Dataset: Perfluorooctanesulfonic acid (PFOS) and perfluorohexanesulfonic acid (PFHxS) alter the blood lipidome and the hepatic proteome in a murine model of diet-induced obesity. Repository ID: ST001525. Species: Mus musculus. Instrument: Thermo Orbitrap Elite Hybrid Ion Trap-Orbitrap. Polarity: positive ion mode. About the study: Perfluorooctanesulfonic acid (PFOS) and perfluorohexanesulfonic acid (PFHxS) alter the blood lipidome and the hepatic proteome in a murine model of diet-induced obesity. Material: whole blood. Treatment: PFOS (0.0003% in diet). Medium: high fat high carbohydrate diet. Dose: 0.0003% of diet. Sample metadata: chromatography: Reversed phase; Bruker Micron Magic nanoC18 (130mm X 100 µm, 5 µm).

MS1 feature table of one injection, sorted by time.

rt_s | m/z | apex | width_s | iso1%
2535 | 913.192 | 5.4e3 | 102 | -
2535 | 753.498 | 2.9e3 | 19 | -
2535 | 797.524 | 2.6e3 | 19 | 43
2535 | 687.428 | 1.9e3 | 25 | -
2535 | 727.142 | 1.8e3 | 43 | -
2535 | 819.506 | 1.8e3 | 19 | 46
2535 | 985.232 | 1.7e3 | 40 | 79
2535 | 863.533 | 1.2e3 | 28 | -
2535 | 665.446 | 1.1e3 | 28 | -
2535 | 875.179 | 1.1e3 | 48 | 63
2535 | 713.090 | 1.0e3 | 143 | -
2535 | 729.140 | 9.8e2 | 48 | -
2535 | 770.525 | 8.7e2 | 25 | -
2535 | 907.558 | 8.4e2 | 15 | -
2535 | 730.470 | 8.1e2 | 28 | -
2538 | 1077.261 | 1.1e4 | 99 | 101
2538 | 766.155 | 2.5e3 | 42 | -
2538 | 675.378 | 2.5e3 | 22 | 30
2538 | 631.352 | 2.2e3 | 25 | -
2538 | 669.154 | 2.2e3 | 36 | 62
2538 | 545.096 | 2.0e3 | 92 | -
2538 | 841.550 | 1.7e3 | 24 | -
2538 | 587.326 | 1.7e3 | 25 | -
2538 | 885.577 | 1.3e3 | 25 | -
2538 | 763.431 | 1.2e3 | 53 | -
2538 | 712.111 | 1.0e3 | 32 | 59
2542 | 1153.279 | 1.1e4 | 99 | -
2542 | 1226.299 | 4.9e3 | 43 | 93
2542 | 1155.278 | 3.9e3 | 99 | -
2542 | 1225.299 | 3.3e3 | 46 | -
2542 | 1022.238 | 3.3e3 | 106 | -
2542 | 1299.317 | 2.8e3 | 96 | 122
2542 | 982.254 | 1.6e3 | 146 | -
2542 | 1338.340 | 1.5e3 | 46 | 61
2542 | 433.047 | 1.0e3 | 163 | -
2542 | 539.146 | 9.1e2 | 39 | -
2542 | 1157.276 | 9.0e2 | 93 | -
2542 | 354.708 | 8.7e2 | 24 | -
2542 | 640.090 | 8.6e2 | 76 | -
2542 | 1230.295 | 8.5e2 | 92 | -
2542 | 1025.235 | 8.2e2 | 34 | -
2545 | 434.087 | 1.4e3 | 26 | -
2545 | 839.174 | 9.0e2 | 36 | -
2547 | 1148.323 | 5.5e3 | 43 | -
2547 | 914.193 | 4.1e3 | 99 | 84
2547 | 988.210 | 1.9e3 | 39 | -
2547 | 983.254 | 1.6e3 | 43 | 72
2547 | 1296.361 | 1.5e3 | 46 | -
2547 | 990.210 | 9.4e2 | 96 | -
2547 | 759.485 | 8.9e2 | 13 | -
2550 | 909.238 | 4.3e3 | 49 | -
2550 | 910.235 | 4.2e3 | 46 | -
2550 | 1303.317 | 1.6e3 | 57 | 50
2550 | 691.459 | 1.5e3 | 22 | -
2550 | 1077.303 | 1.0e3 | 32 | -
2550 | 779.511 | 9.8e2 | 10 | -
2550 | 737.503 | 8.9e2 | 10 | -
2550 | 1374.337 | 8.9e2 | 77 | -
2550 | 470.081 | 8.7e2 | 11 | -
2550 | 912.234 | 8.6e2 | 102 | -
2550 | 803.511 | 8.4e2 | 22 | -
2550 | 713.503 | 8.2e2 | 10 | -
2550 | 1055.296 | 8.1e2 | 39 | -
2551 | 374.102 | 3.3e3 | 106 | -
2551 | 603.407 | 1.5e3 | 12 | -
2551 | 370.241 | 1.4e3 | 35 | -
2551 | 735.485 | 1.2e3 | 13 | -
2551 | 781.529 | 1.2e3 | 32 | -
2551 | 825.556 | 1.1e3 | 22 | -
2551 | 779.229 | 8.2e2 | 45 | -
2553 | 647.432 | 1.4e3 | 31 | -
2553 | 523.133 | 9.2e2 | 28 | -
2556 | 537.148 | 2.6e3 | 46 | 47
2557 | 554.175 | 6.9e3 | 45 | 38
2557 | 360.067 | 1.9e3 | 24 | -
2557 | 355.531 | 1.2e3 | 22 | -
2557 | 355.561 | 1.1e3 | 17 | -
2557 | 354.624 | 1.0e3 | 16 | -
2557 | 355.339 | 8.7e2 | 50 | -
2557 | 354.602 | 8.1e2 | 18 | -
2560 | 374.097 | 1.7e4 | 53 | -
2560 | 355.443 | 1.1e3 | 40 | -
2560 | 355.430 | 1.0e3 | 39 | -
2560 | 355.568 | 9.9e2 | 38 | -
2560 | 354.746 | 9.3e2 | 37 | -
2563 | 354.723 | 9.0e2 | 18 | -
2567 | 365.320 | 2.9e3 | 53 | -
2567 | 354.766 | 8.2e2 | 25 | -
2570 | 611.167 | 2.8e3 | 24 | -
2570 | 362.341 | 2.5e3 | 37 | -
2570 | 483.132 | 2.0e3 | 49 | 34
2570 | 763.517 | 1.1e3 | 40 | -
2570 | 354.754 | 1.0e3 | 21 | -
2570 | 768.153 | 9.6e2 | 87 | -
2574 | 628.193 | 1.7e4 | 40 | 48
2574 | 638.144 | 2.1e3 | 37 | -
2578 | 467.101 | 1.1e3 | 177 | -
2578 | 593.567 | 1.0e3 | 28 | -
2578 | 567.270 | 9.5e2 | 31 | -
2578 | 354.633 | 9.3e2 | 45 | -
2578 | 429.664 | 9.0e2 | 34 | -
2581 | 478.189 | 1.1e3 | 129 | -
2581 | 355.437 | 1.1e3 | 45 | -
2581 | 354.670 | 9.1e2 | 66 | -
2581 | 536.966 | 8.8e2 | 58 | -
2585 | 640.631 | 2.1e3 | 46 | -
2587 | 421.217 | 8.5e2 | 29 | -
2587 | 469.328 | 8.1e2 | 87 | -
2589 | 354.337 | 1.6e3 | 59 | -
2589 | 413.324 | 1.2e3 | 25 | -
2593 | 601.308 | 2.3e3 | 41 | 57
2593 | 429.440 | 1.2e3 | 90 | -
2593 | 1375.336 | 8.4e2 | 46 | 70
2595 | 469.081 | 1.0e4 | 16 | 28
2595 | 855.205 | 9.0e3 | 156 | -
2595 | 709.147 | 6.3e3 | 31 | 58
2595 | 409.115 | 1.7e3 | 28 | -
2595 | 603.156 | 1.2e3 | 61 | -
2595 | 429.585 | 9.3e2 | 39 | -
2598 | 527.158 | 1.5e3 | 36 | -
2598 | 399.039 | 8.6e2 | 32 | -
2598 | 497.247 | 8.4e2 | 94 | -
2600 | 403.187 | 1.3e3 | 18 | -
2600 | 354.347 | 1.2e3 | 105 | -
2600 | 782.567 | 8.7e2 | 107 | -
2600 | 859.182 | 8.3e2 | 43 | -
2603 | 428.471 | 8.6e2 | 50 | -
2606 | 355.495 | 1.1e3 | 24 | -
2609 | 706.207 | 2.1e3 | 35 | -
2609 | 428.557 | 9.4e2 | 59 | -
2613 | 353.267 | 6.3e3 | 17 | -
2613 | 463.130 | 3.3e3 | 34 | 38
2613 | 656.139 | 1.0e3 | 67 | -
2613 | 355.451 | 9.4e2 | 93 | -
2613 | 429.634 | 9.3e2 | 63 | -
2613 | 429.652 | 8.8e2 | 24 | -
2615 | 429.701 | 1.2e3 | 36 | -
2615 | 723.141 | 1.1e3 | 52 | 50
2615 | 355.533 | 1.1e3 | 74 | -
2615 | 354.673 | 1.0e3 | 67 | -
2615 | 429.534 | 9.7e2 | 29 | -
2615 | 449.120 | 8.8e2 | 29 | -
2615 | 428.587 | 8.7e2 | 56 | -
2619 | 705.210 | 4.7e3 | 34 | -
2619 | 428.562 | 9.7e2 | 56 | -
2619 | 429.524 | 8.1e2 | 107 | -
2620 | 453.218 | 1.1e3 | 25 | -
2620 | 354.687 | 1.0e3 | 87 | -
2620 | 428.580 | 1.0e3 | 85 | -
2624 | 429.624 | 9.0e2 | 51 | -
2627 | 355.567 | 1.2e3 | 15 | -
2627 | 429.678 | 1.1e3 | 50 | -
2627 | 429.708 | 1.0e3 | 31 | -
2627 | 354.700 | 9.4e2 | 50 | -
2629 | 354.192 | 2.3e3 | 18 | -
2629 | 427.923 | 2.3e3 | 18 | -
2630 | 355.589 | 9.2e2 | 13 | -
2630 | 355.471 | 9.0e2 | 106 | -
2630 | 354.746 | 8.9e2 | 42 | -
2630 | 354.777 | 8.5e2 | 61 | -
2630 | 428.696 | 8.4e2 | 66 | -
2630 | 429.472 | 8.3e2 | 63 | -
2630 | 429.780 | 8.1e2 | 81 | -
2632 | 453.140 | 1.7e3 | 17 | -
2632 | 354.584 | 1.4e3 | 13 | -
2632 | 355.562 | 1.3e3 | 26 | -
2632 | 429.741 | 1.2e3 | 29 | -
2632 | 428.441 | 1.2e3 | 32 | -
2632 | 354.759 | 1.1e3 | 26 | -
2632 | 429.508 | 1.0e3 | 50 | -
2632 | 355.341 | 1.0e3 | 23 | -
2632 | 355.385 | 9.6e2 | 37 | -
2632 | 693.115 | 9.4e2 | 97 | 62
2632 | 428.676 | 8.6e2 | 26 | -
2634 | 539.242 | 1.2e3 | 18 | -
2634 | 355.504 | 9.6e2 | 94 | -
2636 | 354.574 | 1.0e3 | 35 | -
2636 | 429.575 | 9.1e2 | 81 | -
2636 | 429.593 | 9.1e2 | 79 | -
2639 | 355.435 | 1.0e3 | 68 | -
2639 | 355.529 | 1.0e3 | 52 | -
2639 | 354.648 | 9.9e2 | 48 | -
2639 | 428.638 | 9.0e2 | 79 | -
2641 | 385.235 | 3.1e3 | 37 | 28
2641 | 354.337 | 1.3e3 | 26 | -
2645 | 355.493 | 1.0e3 | 40 | -
2650 | 429.735 | 1.0e3 | 61 | -
2650 | 354.706 | 1.0e3 | 75 | -
2650 | 428.606 | 8.7e2 | 57 | -
2653 | 355.555 | 8.9e2 | 37 | -
2656 | 543.098 | 9.9e3 | 34 | 39
2656 | 381.297 | 6.1e3 | 21 | 21
2656 | 397.274 | 3.1e3 | 22 | 25
2656 | 858.184 | 1.7e3 | 28 | -
2656 | 428.513 | 1.5e3 | 18 | -
2656 | 354.636 | 1.5e3 | 29 | -
2656 | 414.270 | 9.5e2 | 21 | -
2656 | 767.134 | 9.1e2 | 29 | -
2656 | 354.789 | 8.9e2 | 26 | -
2656 | 355.517 | 8.7e2 | 42 | -
2656 | 355.497 | 8.7e2 | 19 | -
2661 | 354.650 | 1.1e3 | 25 | -
2661 | 355.460 | 1.1e3 | 34 | -
2661 | 393.298 | 9.2e2 | 76 | -
2663 | 363.250 | 1.1e4 | 18 | 21
2663 | 611.166 | 1.4e3 | 40 | 56
2667 | 385.177 | 9.5e2 | 81 | -
2667 | 429.603 | 9.0e2 | 19 | -
2667 | 429.566 | 8.3e2 | 23 | -
2670 | 355.332 | 1.8e3 | 13 | -
2670 | 650.124 | 1.5e3 | 40 | -
2670 | 354.711 | 1.1e3 | 19 | -
2670 | 355.523 | 1.0e3 | 63 | -
2670 | 355.380 | 8.7e2 | 46 | -
2670 | 354.722 | 8.4e2 | 46 | -
2670 | 428.458 | 8.3e2 | 66 | -
2671 | 375.101 | 1.4e3 | 55 | -
2671 | 354.595 | 1.2e3 | 62 | -
2671 | 355.347 | 1.2e3 | 65 | -
2671 | 429.480 | 9.4e2 | 52 | -
2671 | 429.458 | 9.3e2 | 19 | -
2671 | 354.730 | 8.9e2 | 81 | -
2674 | 593.156 | 2.5e4 | 37 | 41
2674 | 628.193 | 2.3e4 | 28 | 43
2674 | 389.112 | 3.0e3 | 50 | 34
2674 | 354.806 | 2.1e3 | 63 | -
2676 | 649.122 | 2.1e3 | 28 | -
2676 | 355.372 | 9.5e2 | 61 | -
2676 | 355.441 | 9.3e2 | 28 | -
2676 | 354.660 | 9.0e2 | 67 | -
2676 | 354.582 | 8.8e2 | 58 | -
2676 | 355.487 | 8.5e2 | 49 | -
2677 | 354.765 | 1.3e3 | 12 | -
2677 | 354.808 | 1.1e3 | 53 | -
2677 | 429.499 | 8.2e2 | 19 | -
2679 | 355.423 | 1.1e3 | 12 | -
2679 | 449.121 | 8.8e2 | 58 | -
2682 | 429.702 | 1.5e3 | 19 | -
2682 | 354.612 | 8.3e2 | 15 | -
2686 | 365.266 | 2.7e3 | 15 | -
2686 | 580.106 | 1.3e3 | 31 | -
2686 | 428.479 | 1.1e3 | 27 | -
2686 | 428.553 | 1.1e3 | 30 | -
2686 | 354.347 | 1.0e3 | 68 | -
2686 | 354.666 | 8.5e2 | 78 | -
2694 | 429.707 | 9.5e2 | 33 | -
2698 | 428.558 | 8.3e2 | 62 | -
2702 | 469.117 | 1.3e3 | 29 | -
2702 | 429.538 | 9.7e2 | 39 | -
2702 | 428.644 | 9.2e2 | 36 | -
2702 | 429.676 | 8.4e2 | 33 | -
2707 | 945.197 | 8.3e2 | 59 | -
2711 | 362.341 | 4.0e3 | 24 | 26
2711 | 896.224 | 2.6e3 | 47 | -
2711 | 543.135 | 1.9e3 | 30 | -
2711 | 428.519 | 1.8e3 | 45 | -
2711 | 428.578 | 1.5e3 | 34 | -
2711 | 1004.284 | 1.5e3 | 34 | -
2711 | 428.462 | 1.4e3 | 42 | -
2711 | 354.642 | 1.4e3 | 62 | -
2711 | 693.115 | 1.3e3 | 49 | -
2711 | 429.725 | 1.3e3 | 61 | -
2711 | 825.556 | 1.3e3 | 17 | -
2711 | 1055.295 | 1.2e3 | 61 | -
2711 | 760.199 | 1.2e3 | 42 | -
2711 | 719.404 | 1.1e3 | 50 | -
2711 | 936.219 | 1.1e3 | 54 | -
2711 | 354.684 | 1.1e3 | 44 | -
2711 | 428.665 | 1.1e3 | 44 | -
2711 | 917.190 | 1.0e3 | 61 | -
2711 | 475.039 | 1.0e3 | 32 | -
2711 | 705.130 | 1.0e3 | 22 | -
2711 | 565.052 | 9.9e2 | 42 | -
2711 | 429.759 | 9.8e2 | 33 | -
2711 | 694.116 | 9.8e2 | 41 | -
2711 | 785.129 | 9.7e2 | 42 | -
2711 | 802.160 | 9.0e2 | 49 | -
2711 | 746.190 | 8.8e2 | 32 | -
2711 | 698.217 | 8.8e2 | 45 | -
2711 | 847.537 | 8.7e2 | 17 | -
2711 | 1374.337 | 8.6e2 | 32 | -
2711 | 428.425 | 8.4e2 | 67 | -
2711 | 369.429 | 8.2e2 | 37 | -
2715 | 429.602 | 1.2e3 | 46 | -
2715 | 429.650 | 1.1e3 | 57 | -
2715 | 985.255 | 1.0e3 | 32 | -
2715 | 354.628 | 9.9e2 | 74 | -
2715 | 1010.361 | 9.9e2 | 54 | -
2715 | 1098.254 | 8.4e2 | 63 | -
2719 | 783.165 | 8.0e3 | 22 | 61
2719 | 631.352 | 1.3e3 | 34 | -
2719 | 429.632 | 1.2e3 | 29 | -
2719 | 355.331 | 1.2e3 | 47 | -
2719 | 428.544 | 1.1e3 | 50 | -
2719 | 355.429 | 1.0e3 | 129 | -
2719 | 851.571 | 9.3e2 | 24 | -
2719 | 355.496 | 8.8e2 | 74 | -
2719 | 587.326 | 8.8e2 | 20 | -
2722 | 354.677 | 1.2e3 | 41 | -
2722 | 428.572 | 1.2e3 | 66 | -
2722 | 1266.320 | 9.7e2 | 66 | -
2724 | 428.437 | 8.3e2 | 18 | -
2726 | 628.513 | 1.6e3 | 29 | 44
2726 | 429.577 | 1.3e3 | 17 | -
2726 | 429.706 | 1.3e3 | 42 | -
2726 | 675.378 | 1.1e3 | 30 | -
2726 | 796.552 | 8.8e2 | 17 | -
2726 | 355.438 | 8.3e2 | 17 | -
2729 | 428.386 | 1.2e3 | 33 | -
2732 | 365.320 | 3.7e3 | 38 | 31
2732 | 384.334 | 1.9e3 | 47 | -
2736 | 543.098 | 2.1e4 | 46 | 41
2736 | 361.031 | 1.6e3 | 46 | -
2736 | 429.567 | 1.3e3 | 26 | -
2736 | 467.101 | 1.1e3 | 33 | -
2736 | 576.158 | 1.0e3 | 20 | -
2740 | 428.592 | 1.3e3 | 68 | -
2745 | 354.803 | 1.3e3 | 37 | -
2748 | 429.613 | 1.5e3 | 37 | -
2748 | 429.751 | 1.4e3 | 37 | -
2748 | 354.707 | 1.1e3 | 69 | -
2748 | 355.395 | 9.8e2 | 16 | -
2752 | 429.518 | 1.4e3 | 31 | -
2752 | 382.301 | 1.2e3 | 65 | -
2752 | 429.534 | 1.2e3 | 33 | -
2756 | 429.790 | 2.0e3 | 32 | -
2756 | 428.534 | 1.4e3 | 65 | -
2756 | 355.507 | 1.4e3 | 19 | -
2756 | 428.416 | 1.1e3 | 20 | -
2761 | 483.132 | 5.2e3 | 23 | 33
2763 | 429.641 | 1.9e3 | 40 | -
2763 | 429.543 | 1.7e3 | 48 | -
2768 | 429.629 | 2.4e3 | 46 | -
2768 | 536.966 | 2.0e3 | 24 | -
2768 | 414.057 | 1.8e3 | 44 | -
2768 | 421.992 | 1.7e3 | 33 | -
2768 | 354.668 | 1.7e3 | 36 | -
2768 | 355.476 | 1.7e3 | 57 | -
2768 | 383.101 | 1.5e3 | 40 | -
2768 | 677.175 | 1.5e3 | 74 | -
2768 | 360.361 | 1.4e3 | 94 | -
2768 | 355.468 | 1.4e3 | 36 | -
2768 | 428.375 | 1.3e3 | 36 | -
2772 | 579.105 | 2.6e4 | 17 | 43
2772 | 601.309 | 2.5e4 | 21 | 42
2772 | 612.162 | 2.4e4 | 17 | 49
2772 | 799.181 | 2.2e4 | 21 | -
2772 | 671.171 | 2.1e4 | 17 | 28
2772 | 850.249 | 2.0e4 | 17 | 73
2772 | 1117.282 | 2.0e4 | 17 | 32
2772 | 800.181 | 1.9e4 | 17 | 58
2772 | 1072.304 | 1.6e4 | 21 | 82
2772 | 1335.342 | 1.5e4 | 21 | 77
2772 | 711.110 | 1.5e4 | 17 | 59
2772 | 727.141 | 1.5e4 | 17 | 62
2772 | 1149.322 | 1.5e4 | 17 | -
2772 | 653.123 | 1.4e4 | 17 | -
2772 | 980.275 | 1.3e4 | 20 | 85
2772 | 908.236 | 1.3e4 | 21 | 75
2772 | 639.090 | 1.2e4 | 17 | -
2772 | 913.191 | 1.2e4 | 30 | 81
2772 | 639.627 | 1.2e4 | 21 | 52
2772 | 1095.255 | 1.2e4 | 17 | 94
2772 | 1022.237 | 1.1e4 | 21 | 87
2772 | 988.209 | 1.1e4 | 21 | 49
2772 | 734.567 | 1.1e4 | 30 | -
2772 | 929.265 | 1.1e4 | 13 | 34
2772 | 982.252 | 1.0e4 | 21 | 88
2772 | 1225.297 | 1.0e4 | 30 | 108
2772 | 1333.343 | 9.4e3 | 30 | -
2772 | 1021.236 | 9.3e3 | 21 | -
2772 | 506.086 | 8.4e3 | 20 | -
2772 | 987.209 | 7.9e3 | 34 | -
2772 | 1221.343 | 7.8e3 | 26 | -
2772 | 633.148 | 6.9e3 | 21 | 35
2772 | 1223.343 | 6.5e3 | 17 | 42
2772 | 820.207 | 6.1e3 | 20 | -
2772 | 1295.362 | 6.1e3 | 21 | -
2772 | 1083.381 | 5.8e3 | 26 | 70
2772 | 650.178 | 5.2e3 | 17 | -
2772 | 358.048 | 5.1e3 | 17 | -
2772 | 1023.212 | 4.8e3 | 21 | -
2772 | 986.231 | 4.5e3 | 21 | -
2772 | 1294.361 | 4.4e3 | 34 | -
2772 | 655.120 | 4.3e3 | 17 | -
2772 | 713.161 | 4.3e3 | 17 | -
2772 | 1082.379 | 4.3e3 | 33 | -
2772 | 806.568 | 4.2e3 | 26 | -
2772 | 802.161 | 4.2e3 | 13 | -
2772 | 523.262 | 3.9e3 | 26 | -
2772 | 552.018 | 3.8e3 | 41 | -
2772 | 788.614 | 3.5e3 | 30 | -
2772 | 786.129 | 3.5e3 | 24 | -
2772 | 985.231 | 3.5e3 | 46 | -
2772 | 1303.314 | 3.4e3 | 34 | -
2772 | 1054.293 | 3.4e3 | 34 | 49
2772 | 860.181 | 3.4e3 | 25 | -
2772 | 1057.274 | 3.2e3 | 29 | 80
2772 | 491.035 | 3.1e3 | 84 | -
2772 | 771.077 | 3.1e3 | 28 | -
